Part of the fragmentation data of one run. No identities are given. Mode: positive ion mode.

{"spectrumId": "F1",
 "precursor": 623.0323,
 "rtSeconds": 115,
 "MZ": [393.9632, 413.9694, 415.9637, 455.9807, 475.9888, 477.9844, 540.0051, 541.0056, 558.0148, 623.0320],
 "relInt": [20, 10, 10, 13, 18, 28, 74, 12, 26, 100]}

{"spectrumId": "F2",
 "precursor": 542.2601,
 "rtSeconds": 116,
 "MZ": [166.0390, 249.1450, 250.1473, 276.1588, 305.1380, 314.1639, 322.1648, 469.2404, 470.2408, 542.2582],
 "relInt": [8, 100, 19, 11, 7, 12, 26, 36, 9, 78]}

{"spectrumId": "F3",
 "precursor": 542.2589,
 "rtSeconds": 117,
 "MZ": [156.0557, 231.0605, 249.1449, 250.1466, 276.1578, 314.1640, 322.1648, 469.2404, 470.2415, 542.2596],
 "relInt": [8, 15, 100, 18, 25, 12, 28, 24, 9, 75]}

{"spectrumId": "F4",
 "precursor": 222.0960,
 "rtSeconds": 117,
 "MZ": [107.0218, 131.0604, 137.0004, 148.0530, 159.0577, 176.0500, 176.0867, 186.0355, 194.0621, 204.0474],
 "relInt": [87, 20, 18, 39, 29, 32, 100, 24, 73, 28]}

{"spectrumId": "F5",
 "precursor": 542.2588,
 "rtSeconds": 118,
 "MZ": [166.0416, 231.0589, 249.1450, 250.1477, 276.1576, 305.1367, 314.1632, 322.1653, 469.2408, 542.2583],
 "relInt": [10, 13, 100, 21, 18, 7, 13, 27, 25, 76]}

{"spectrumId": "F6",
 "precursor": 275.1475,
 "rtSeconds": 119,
 "MZ": [84.0518, 112.0606, 116.0447, 144.0572, 170.0395, 171.0423, 184.0575, 188.0542, 223.0686, 226.0674],
 "relInt": [12, 15, 100, 27, 14, 14, 14, 14, 12, 16]}

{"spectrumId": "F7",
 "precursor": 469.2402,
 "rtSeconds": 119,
 "MZ": [150.0688, 176.0855, 188.0512, 205.0779, 216.1070, 249.1452, 250.1477, 382.1695, 384.1449, 469.2391],
 "relInt": [30, 24, 86, 47, 34, 100, 35, 34, 45, 24]}

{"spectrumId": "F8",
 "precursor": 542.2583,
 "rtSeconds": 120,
 "MZ": [166.0390, 231.0605, 249.1450, 250.1474, 276.1587, 314.1626, 322.1651, 469.2408, 470.2406, 542.2584],
 "relInt": [7, 14, 100, 16, 15, 11, 27, 27, 7, 64]}

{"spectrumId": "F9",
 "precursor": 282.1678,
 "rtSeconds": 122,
 "MZ": [86.0672, 95.0304, 110.0448, 175.0788, 176.0865, 221.1463, 236.1597, 237.1632, 248.1132, 282.1674],
 "relInt": [8, 5, 15, 13, 9, 6, 100, 13, 6, 13]}

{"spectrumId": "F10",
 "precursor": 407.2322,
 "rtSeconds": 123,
 "MZ": [86.0666, 164.0858, 194.0986, 196.1148, 212.1107, 230.1225, 323.1859, 324.1895, 353.1980, 371.2098],
 "relInt": [14, 55, 14, 20, 42, 100, 89, 18, 15, 28]}

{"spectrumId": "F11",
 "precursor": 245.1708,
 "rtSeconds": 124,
 "MZ": [69.0381, 86.0668, 132.0802, 170.0400, 171.0344, 174.0721, 197.0527, 198.0565, 199.0679, 215.0637],
 "relInt": [14, 100, 5, 6, 5, 16, 22, 5, 12, 14]}

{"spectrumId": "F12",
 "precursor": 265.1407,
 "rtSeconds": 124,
 "MZ": [70.0342, 72.0494, 84.9997, 103.0268, 107.0213, 116.0446, 120.0551, 121.0586, 136.0377, 166.0643],
 "relInt": [4, 26, 3, 10, 2, 11, 100, 9, 4, 11]}

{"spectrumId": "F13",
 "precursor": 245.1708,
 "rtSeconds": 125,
 "MZ": [84.0139, 86.0665, 87.0703, 132.0777, 170.0410, 171.0358, 174.0705, 197.0520, 199.0656, 215.0644],
 "relInt": [8, 100, 9, 4, 4, 4, 12, 25, 5, 9]}

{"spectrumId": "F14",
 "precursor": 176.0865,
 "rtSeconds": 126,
 "MZ": [103.0280, 107.0224, 120.0535, 131.0251, 131.0508, 133.0281, 135.0425, 146.0362, 148.0526, 176.0862],
 "relInt": [8, 50, 18, 15, 8, 24, 8, 22, 47, 100]}

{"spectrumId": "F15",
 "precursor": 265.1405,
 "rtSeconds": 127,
 "MZ": [70.0333, 72.0490, 103.0265, 116.0445, 120.0548, 121.0583, 146.0373, 166.0649],
 "relInt": [5, 30, 10, 11, 100, 9, 2, 12]}

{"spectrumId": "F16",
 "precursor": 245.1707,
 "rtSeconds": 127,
 "MZ": [69.0375, 84.0142, 84.0518, 86.0668, 170.0391, 174.0705, 197.0528, 198.0559, 199.0684, 215.0643],
 "relInt": [8, 6, 4, 100, 6, 12, 18, 4, 10, 11]}

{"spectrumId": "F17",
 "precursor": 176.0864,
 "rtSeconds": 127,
 "MZ": [103.0247, 107.0222, 120.0538, 121.0383, 131.0238, 133.0306, 146.0374, 147.0558, 148.0526, 176.0867],
 "relInt": [8, 56, 11, 8, 18, 24, 27, 12, 63, 100]}

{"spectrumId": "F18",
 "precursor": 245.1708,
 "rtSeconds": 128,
 "MZ": [69.0380, 84.0143, 86.0668, 87.0702, 170.0378, 171.0344, 174.0707, 197.0525, 199.0692, 215.0658],
 "relInt": [10, 7, 100, 7, 6, 8, 16, 31, 10, 21]}

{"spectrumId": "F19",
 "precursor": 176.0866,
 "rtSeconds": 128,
 "MZ": [91.0250, 103.0266, 107.0221, 120.0542, 130.0406, 131.0247, 133.0281, 146.0367, 148.0526, 176.0863],
 "relInt": [9, 14, 57, 13, 23, 18, 27, 22, 48, 100]}

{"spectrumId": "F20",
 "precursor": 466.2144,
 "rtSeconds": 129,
 "MZ": [150.0691, 180.0818, 182.0985, 188.0516, 198.0928, 205.0788, 216.1057, 382.1680, 383.1706, 430.1899],
 "relInt": [59, 24, 24, 48, 30, 37, 100, 99, 36, 34]}

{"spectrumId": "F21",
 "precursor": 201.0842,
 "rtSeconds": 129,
 "MZ": [132.0561, 158.0365, 159.0446, 160.0537, 161.0568, 167.0525, 184.0559, 185.0513, 186.0597, 201.0844],
 "relInt": [6, 8, 9, 100, 5, 6, 22, 11, 18, 83]}

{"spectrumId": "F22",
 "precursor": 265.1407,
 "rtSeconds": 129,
 "MZ": [70.0331, 72.0491, 84.9992, 93.0409, 103.0265, 116.0442, 117.0471, 120.0550, 121.0584, 166.0646],
 "relInt": [4, 27, 5, 2, 8, 13, 2, 100, 8, 10]}

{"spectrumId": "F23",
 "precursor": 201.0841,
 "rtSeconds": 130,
 "MZ": [117.0316, 132.0561, 158.0380, 159.0463, 160.0542, 161.0583, 184.0553, 185.0531, 186.0597, 201.0834],
 "relInt": [5, 6, 8, 9, 100, 7, 23, 11, 19, 85]}

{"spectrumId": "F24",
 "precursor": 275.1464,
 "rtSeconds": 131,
 "MZ": [70.0327, 86.0686, 110.0440, 116.0444, 117.0489, 120.0567, 129.0772, 146.0385, 185.0292, 226.0697],
 "relInt": [9, 9, 12, 100, 10, 10, 9, 9, 7, 15]}

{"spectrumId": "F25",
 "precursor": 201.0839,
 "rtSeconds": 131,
 "MZ": [132.0564, 158.0385, 159.0466, 160.0540, 161.0578, 183.0474, 184.0562, 185.0524, 186.0586, 201.0838],
 "relInt": [5, 7, 9, 100, 6, 7, 19, 8, 16, 95]}

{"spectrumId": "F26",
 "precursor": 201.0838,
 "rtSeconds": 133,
 "MZ": [132.0566, 158.0378, 159.0454, 160.0537, 161.0571, 183.0482, 184.0556, 185.0522, 186.0589, 201.0838],
 "relInt": [6, 7, 7, 100, 7, 5, 21, 10, 17, 89]}

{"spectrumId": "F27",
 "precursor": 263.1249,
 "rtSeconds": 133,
 "MZ": [70.0330, 84.9982, 103.0266, 116.0446, 120.0551, 121.0584, 162.0345, 176.0878],
 "relInt": [8, 3, 11, 25, 100, 7, 4, 2]}

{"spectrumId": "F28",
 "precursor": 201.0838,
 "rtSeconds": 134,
 "MZ": [132.0564, 158.0383, 159.0462, 160.0539, 161.0575, 183.0479, 184.0561, 185.0526, 186.0592, 201.0839],
 "relInt": [6, 8, 7, 100, 7, 7, 19, 10, 16, 85]}

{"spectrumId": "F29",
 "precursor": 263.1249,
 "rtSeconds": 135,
 "MZ": [70.0334, 103.0266, 116.0443, 120.0551, 121.0575],
 "relInt": [7, 13, 25, 100, 8]}

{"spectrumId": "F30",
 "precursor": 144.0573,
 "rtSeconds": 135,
 "MZ": [77.0072, 91.0248, 103.0261, 115.0287, 116.0310, 117.0325, 118.0416, 128.0245, 142.0418, 144.0573],
 "relInt": [14, 17, 9, 43, 13, 26, 9, 24, 20, 100]}

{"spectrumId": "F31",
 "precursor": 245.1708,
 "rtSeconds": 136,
 "MZ": [69.0379, 86.0668, 87.0696, 170.0396, 171.0356, 174.0703, 197.0526, 198.0556, 215.0642, 216.0668],
 "relInt": [6, 100, 6, 12, 5, 9, 45, 9, 27, 5]}

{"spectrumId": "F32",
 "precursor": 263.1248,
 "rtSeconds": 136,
 "MZ": [70.0327, 103.0269, 116.0445, 120.0551, 121.0583],
 "relInt": [5, 11, 22, 100, 7]}

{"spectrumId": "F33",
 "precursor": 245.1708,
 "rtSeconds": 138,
 "MZ": [69.0376, 86.0667, 87.0697, 170.0392, 171.0352, 174.0714, 197.0521, 198.0542, 215.0642, 216.0667],
 "relInt": [8, 100, 5, 17, 6, 8, 61, 7, 38, 5]}

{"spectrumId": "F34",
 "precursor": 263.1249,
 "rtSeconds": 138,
 "MZ": [70.0333, 103.0265, 116.0449, 120.0551, 121.0583],
 "relInt": [5, 11, 22, 100, 6]}

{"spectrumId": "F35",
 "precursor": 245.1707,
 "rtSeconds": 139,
 "MZ": [69.0376, 86.0668, 87.0700, 132.0783, 170.0389, 171.0372, 174.0710, 197.0520, 198.0572, 215.0640],
 "relInt": [10, 100, 6, 3, 8, 4, 6, 28, 4, 17]}

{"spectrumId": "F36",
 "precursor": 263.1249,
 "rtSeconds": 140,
 "MZ": [70.0331, 103.0266, 116.0443, 120.0550, 121.0580],
 "relInt": [6, 11, 27, 100, 8]}

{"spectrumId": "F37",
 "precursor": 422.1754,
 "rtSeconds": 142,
 "MZ": [116.0443, 120.0551, 176.0872, 198.0725, 228.0872, 246.0991, 263.1253, 264.1094, 341.1399, 389.1629],
 "relInt": [23, 18, 19, 24, 11, 19, 15, 100, 73, 54]}

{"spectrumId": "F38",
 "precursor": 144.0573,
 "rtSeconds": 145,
 "MZ": [91.0252, 103.0275, 115.0285, 116.0338, 117.0338, 118.0371, 127.0291, 128.0256, 142.0410, 144.0568],
 "relInt": [27, 7, 78, 20, 42, 8, 12, 13, 20, 100]}

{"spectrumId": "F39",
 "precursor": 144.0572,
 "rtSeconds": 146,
 "MZ": [91.0255, 115.0280, 116.0332, 117.0323, 118.0434, 127.0287, 128.0269, 129.0243, 142.0416, 144.0573],
 "relInt": [20, 73, 20, 43, 7, 13, 14, 7, 18, 100]}

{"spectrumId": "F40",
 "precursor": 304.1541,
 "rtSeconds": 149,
 "MZ": [72.0493, 86.0668, 144.0577, 146.0369, 159.0694, 188.0514, 213.0847, 241.0818, 285.1107, 286.1142],
 "relInt": [13, 15, 34, 55, 20, 100, 39, 45, 100, 20]}

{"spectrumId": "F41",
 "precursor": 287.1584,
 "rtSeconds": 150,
 "MZ": [70.0335, 116.0442, 144.0571, 153.1160, 160.0535, 174.0669, 181.1133, 184.0552, 228.1051, 287.1583],
 "relInt": [30, 30, 100, 30, 34, 64, 42, 41, 31, 54]}

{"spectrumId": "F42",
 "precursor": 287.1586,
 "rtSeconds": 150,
 "MZ": [105.0422, 144.0576, 153.1167, 160.0537, 174.0676, 181.1135, 182.0970, 184.0559, 228.1068, 287.1577],
 "relInt": [51, 100, 38, 51, 72, 42, 37, 45, 38, 69]}

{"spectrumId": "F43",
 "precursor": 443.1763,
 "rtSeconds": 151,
 "MZ": [86.0664, 129.0775, 161.0704, 230.1221, 258.1308, 308.0804, 309.0843, 357.1718, 393.1372, 394.1405],
 "relInt": [14, 17, 13, 17, 12, 40, 11, 12, 100, 28]}

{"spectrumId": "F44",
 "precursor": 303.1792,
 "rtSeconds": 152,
 "MZ": [90.0259, 98.0683, 102.0269, 132.0556, 158.0956, 159.0695, 159.0991, 213.0845, 241.0815, 285.1104],
 "relInt": [4, 16, 4, 3, 100, 6, 7, 5, 6, 16]}

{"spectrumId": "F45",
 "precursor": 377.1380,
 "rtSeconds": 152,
 "MZ": [86.0665, 110.0442, 114.0760, 172.0652, 176.0869, 200.0651, 216.0597, 243.0723, 244.0752, 377.1397],
 "relInt": [8, 8, 8, 17, 13, 8, 8, 100, 12, 36]}

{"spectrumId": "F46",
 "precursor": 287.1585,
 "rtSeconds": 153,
 "MZ": [86.0668, 144.0573, 153.1159, 160.0546, 174.0676, 181.1139, 182.0975, 184.0562, 212.0898, 216.1204],
 "relInt": [25, 100, 28, 55, 75, 28, 25, 86, 21, 32]}

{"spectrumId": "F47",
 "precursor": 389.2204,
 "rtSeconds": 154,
 "MZ": [70.0330, 86.0672, 117.0288, 130.0621, 164.0862, 176.0872, 216.1062, 230.1237, 232.1017, 246.1187],
 "relInt": [18, 25, 100, 55, 17, 25, 26, 29, 31, 37]}

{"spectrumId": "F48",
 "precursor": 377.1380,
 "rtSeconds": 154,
 "MZ": [117.0288, 120.0551, 172.0668, 176.0868, 200.0644, 216.0597, 243.0725, 244.0749, 359.1260, 377.1385],
 "relInt": [10, 7, 17, 17, 8, 9, 100, 15, 6, 34]}

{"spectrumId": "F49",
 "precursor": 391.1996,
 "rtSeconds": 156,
 "MZ": [84.0509, 84.9986, 86.0666, 117.0285, 120.0546, 130.0616, 232.1014, 236.1332, 246.1187, 279.1216],
 "relInt": [12, 13, 15, 100, 16, 37, 26, 14, 26, 17]}

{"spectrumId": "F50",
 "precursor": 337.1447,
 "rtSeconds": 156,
 "MZ": [107.0220, 121.0031, 146.0370, 159.0466, 176.0867, 197.0652, 213.0850, 214.0928, 215.0981, 337.1449],
 "relInt": [13, 10, 30, 10, 14, 17, 8, 42, 9, 100]}

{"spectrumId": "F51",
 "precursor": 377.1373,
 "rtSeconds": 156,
 "MZ": [117.0287, 172.0665, 176.0863, 198.0477, 200.0636, 216.0598, 243.0723, 244.0753, 359.1266, 377.1375],
 "relInt": [6, 17, 6, 5, 6, 9, 100, 13, 6, 31]}

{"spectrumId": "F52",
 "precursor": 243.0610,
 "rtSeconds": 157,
 "MZ": [105.0428, 155.0390, 156.0227, 168.0604, 170.0759, 183.0358, 184.0391, 201.0475, 202.0507, 229.0444],
 "relInt": [5, 7, 13, 4, 11, 100, 9, 70, 7, 3]}

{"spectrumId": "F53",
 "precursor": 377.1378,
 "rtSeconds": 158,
 "MZ": [86.0666, 117.0286, 120.0548, 129.0777, 176.0862, 187.0882, 218.0856, 236.1329, 243.0733, 377.1373],
 "relInt": [43, 100, 52, 27, 28, 31, 24, 54, 78, 30]}

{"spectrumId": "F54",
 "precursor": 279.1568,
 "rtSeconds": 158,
 "MZ": [69.0376, 86.0667, 87.0697, 103.0255, 120.0549, 121.0586, 144.0575, 166.0650, 176.0859],
 "relInt": [7, 100, 4, 3, 55, 4, 3, 17, 4]}

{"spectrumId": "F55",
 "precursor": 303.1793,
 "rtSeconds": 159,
 "MZ": [84.0507, 86.0671, 132.0558, 142.0630, 142.0989, 144.0786, 145.0824, 159.0703, 160.0536, 285.1115],
 "relInt": [22, 5, 5, 14, 6, 100, 6, 12, 5, 5]}

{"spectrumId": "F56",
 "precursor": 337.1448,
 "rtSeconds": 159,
 "MZ": [110.0445, 120.0545, 132.0565, 146.0369, 176.0864, 192.0827, 193.0858, 214.0922, 277.0472, 337.1459],
 "relInt": [11, 12, 71, 11, 30, 100, 11, 15, 19, 30]}

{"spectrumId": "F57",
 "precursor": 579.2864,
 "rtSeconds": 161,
 "MZ": [86.0664, 230.1221, 261.1096, 279.1218, 364.1422, 382.1537, 394.1530, 495.2411, 507.2399, 525.2533],
 "relInt": [41, 76, 41, 36, 35, 61, 36, 100, 63, 60]}

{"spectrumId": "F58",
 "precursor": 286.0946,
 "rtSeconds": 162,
 "MZ": [92.0207, 103.0263, 108.0175, 144.0582, 155.9886, 160.0537, 183.0476, 184.0562, 214.0690, 286.0940],
 "relInt": [76, 30, 100, 26, 98, 51, 28, 60, 88, 89]}

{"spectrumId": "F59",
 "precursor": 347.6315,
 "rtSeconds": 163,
 "MZ": [84.0144, 130.0253, 160.0539, 184.0563, 186.0722, 187.1243, 245.0411, 314.1638, 315.1678, 318.0992],
 "relInt": [12, 16, 15, 16, 17, 15, 26, 100, 20, 17]}

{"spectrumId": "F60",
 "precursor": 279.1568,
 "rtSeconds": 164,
 "MZ": [70.0336, 86.0670, 103.0265, 107.0221, 110.0443, 120.0551, 121.0585, 144.0563, 166.0649, 176.0867],
 "relInt": [3, 41, 9, 4, 3, 100, 8, 5, 11, 4]}

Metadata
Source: Cortinarius anomalovelatus
Mass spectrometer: impact HD
Setting: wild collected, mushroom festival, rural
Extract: methanol
Material: mushroom fruiting body tissue
Dataset: Mount Pisgah Mushrooms 2019 Samples
Accession: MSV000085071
